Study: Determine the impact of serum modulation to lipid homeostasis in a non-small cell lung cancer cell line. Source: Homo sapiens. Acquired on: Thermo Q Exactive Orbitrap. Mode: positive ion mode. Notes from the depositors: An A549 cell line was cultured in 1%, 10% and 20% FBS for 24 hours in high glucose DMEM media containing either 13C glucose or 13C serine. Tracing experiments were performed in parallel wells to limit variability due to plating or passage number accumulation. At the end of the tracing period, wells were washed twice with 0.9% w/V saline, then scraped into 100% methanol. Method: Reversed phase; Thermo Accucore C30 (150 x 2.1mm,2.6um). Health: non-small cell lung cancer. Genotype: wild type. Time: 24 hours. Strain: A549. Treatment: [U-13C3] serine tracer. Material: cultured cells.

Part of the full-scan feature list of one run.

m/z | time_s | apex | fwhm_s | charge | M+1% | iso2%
892.541 | 1521 | 8.7e4 | 32 | - | - | -
910.258 | 1521 | 8.1e4 | 20 | - | - | -
913.839 | 1521 | 1.6e5 | 9 | - | - | -
925.270 | 1521 | 9.3e4 | 38 | 1 | 68 | -
1058.294 | 1521 | 8.5e4 | 38 | - | - | -
956.863 | 1522 | 6.5e5 | 26 | - | - | -
936.837 | 1522 | 5.2e5 | 8 | 1 | 67 | -
856.815 | 1522 | 1.1e5 | 6 | - | - | -
860.805 | 1524 | 2.5e5 | 10 | 1 | 63 | -
884.805 | 1524 | 1.6e5 | 5 | 1 | 70 | -
823.794 | 1524 | 9.7e4 | 8 | - | - | -
579.534 | 1524 | 6.1e5 | 10 | 1 | 50 | 8
551.503 | 1524 | 3.5e5 | 7 | 1 | 36 | -
986.897 | 1524 | 8.8e4 | 6 | - | - | -
873.730 | 1525 | 5.6e5 | 7 | 1 | 57 | 19
438.306 | 1525 | 8.1e4 | 75 | - | - | -
886.821 | 1525 | 2.3e5 | 10 | 1 | 68 | -
961.820 | 1525 | 1.0e5 | 28 | - | - | -
437.221 | 1525 | 8.5e4 | 35 | - | - | -
721.590 | 1526 | 1.9e5 | 6 | 1 | 63 | -
915.777 | 1526 | 2.9e5 | 8 | 1 | 62 | 35
822.789 | 1526 | 1.5e5 | 9 | - | - | -
834.791 | 1529 | 2.2e5 | 9 | 1 | 62 | -
390.110 | 1532 | 8.3e4 | 126 | - | - | -
747.605 | 1533 | 2.6e5 | 8 | 1 | 61 | 23
944.864 | 1533 | 2.3e5 | 18 | 1 | 72 | -
322.176 | 1533 | 9.6e4 | 8 | - | - | -
770.681 | 1535 | 8.4e4 | 5 | - | - | -
1032.894 | 1535 | 4.3e5 | 12 | 1 | 77 | -
808.775 | 1535 | 1.3e5 | 6 | - | - | -
722.594 | 1535 | 8.6e4 | 6 | - | - | -
692.634 | 1536 | 3.0e5 | 8 | 1 | 54 | -
923.804 | 1538 | 9.3e4 | 12 | - | - | -
697.589 | 1538 | 8.4e4 | 6 | - | - | -
1006.879 | 1539 | 3.4e5 | 14 | 1 | 74 | -
888.837 | 1540 | 1.1e5 | 22 | 1 | 61 | -
1008.893 | 1542 | 3.2e5 | 16 | 1 | 76 | -
867.778 | 1542 | 2.8e5 | 8 | 1 | 63 | -
938.853 | 1542 | 2.2e5 | 9 | 1 | 64 | -
914.845 | 1543 | 1.1e5 | 7 | - | - | -
626.587 | 1543 | 9.1e4 | 6 | - | - | -
761.589 | 1543 | 8.4e4 | 39 | - | - | -
589.554 | 1543 | 1.5e5 | 8 | 1 | 45 | -
982.879 | 1544 | 3.3e5 | 33 | 1 | 70 | -
299.200 | 1544 | 2.1e5 | 549 | - | - | -
371.326 | 1544 | 1.5e5 | 617 | - | - | -
356.068 | 1544 | 1.4e5 | 544 | - | - | -
897.788 | 1544 | 1.2e5 | 9 | 1 | 71 | -
970.878 | 1544 | 8.7e4 | 23 | 1 | 71 | -
912.837 | 1545 | 5.3e5 | 7 | 1 | 66 | -
886.822 | 1545 | 1.4e5 | 9 | 1 | 65 | -
819.780 | 1546 | 9.4e4 | 8 | - | - | -
1277.258 | 1547 | 1.6e5 | 5 | 1 | 108 | 51
640.697 | 1547 | 8.8e4 | 21 | - | - | -
563.541 | 1548 | 4.6e5 | 9 | 1 | 40 | -
652.602 | 1548 | 2.9e5 | 7 | 1 | 49 | -
675.677 | 1549 | 9.7e4 | 7 | 1 | 56 | -
841.762 | 1549 | 5.8e5 | 9 | 1 | 53 | 17
1270.214 | 1549 | 3.5e5 | 6 | 1 | 89 | 50
668.635 | 1549 | 9.0e4 | 4 | - | - | -
857.736 | 1549 | 8.7e4 | 8 | 1 | 68 | -
866.817 | 1550 | 6.0e5 | 8 | 1 | 63 | 19
980.863 | 1550 | 1.6e5 | 9 | - | - | -
645.557 | 1550 | 3.9e5 | 8 | 1 | 46 | -
464.131 | 1550 | 8.5e4 | 10 | - | - | -
1263.170 | 1551 | 2.6e5 | 6 | 1 | 90 | 46
1035.913 | 1552 | 1.8e5 | 12 | 1 | 39 | -
981.865 | 1552 | 1.1e5 | 9 | - | - | -
491.374 | 1553 | 8.9e4 | 36 | - | - | -
1289.186 | 1554 | 1.4e5 | 6 | 1 | 107 | 66
939.856 | 1554 | 1.2e5 | 8 | - | - | -
537.524 | 1555 | 5.0e5 | 8 | 1 | 37 | -
551.503 | 1555 | 9.8e4 | 16 | - | - | -
1034.908 | 1555 | 2.2e5 | 39 | - | - | -
694.650 | 1555 | 1.2e5 | 6 | 1 | 65 | -
1315.201 | 1555 | 8.8e4 | 5 | - | - | -
671.573 | 1556 | 4.8e5 | 8 | 1 | 46 | -
760.463 | 1556 | 8.1e4 | 306 | - | - | -
815.746 | 1556 | 4.1e5 | 8 | 1 | 55 | -
1322.246 | 1556 | 1.4e5 | 6 | 1 | 89 | -
1348.262 | 1557 | 1.7e5 | 5 | 1 | 103 | 57
1316.203 | 1557 | 9.8e4 | 5 | - | - | -
687.546 | 1557 | 9.6e4 | 6 | - | - | -
371.358 | 1557 | 9.2e4 | 11 | - | - | -
728.712 | 1557 | 1.1e5 | 6 | - | - | -
1381.320 | 1557 | 1.0e5 | 6 | 1 | 96 | 56
963.834 | 1559 | 1.9e5 | 14 | 1 | 76 | 31
720.607 | 1559 | 1.5e5 | 7 | 1 | 57 | -
607.456 | 1559 | 8.2e4 | 4 | - | - | -
1296.229 | 1560 | 8.7e4 | 4 | 1 | 117 | -
1061.929 | 1561 | 1.3e5 | 10 | - | - | -
697.588 | 1561 | 1.1e5 | 13 | - | - | -
698.592 | 1561 | 9.6e4 | 13 | - | - | -
914.852 | 1561 | 9.0e4 | 8 | 1 | 75 | -
614.587 | 1561 | 2.1e5 | 8 | 1 | 43 | -
549.416 | 1561 | 9.0e4 | 31 | - | - | -
938.822 | 1562 | 3.8e5 | 11 | 1 | 33 | -
961.893 | 1562 | 1.2e5 | 14 | - | - | -
730.648 | 1563 | 4.3e5 | 8 | 1 | 52 | -
1060.925 | 1563 | 2.0e5 | 10 | - | - | -
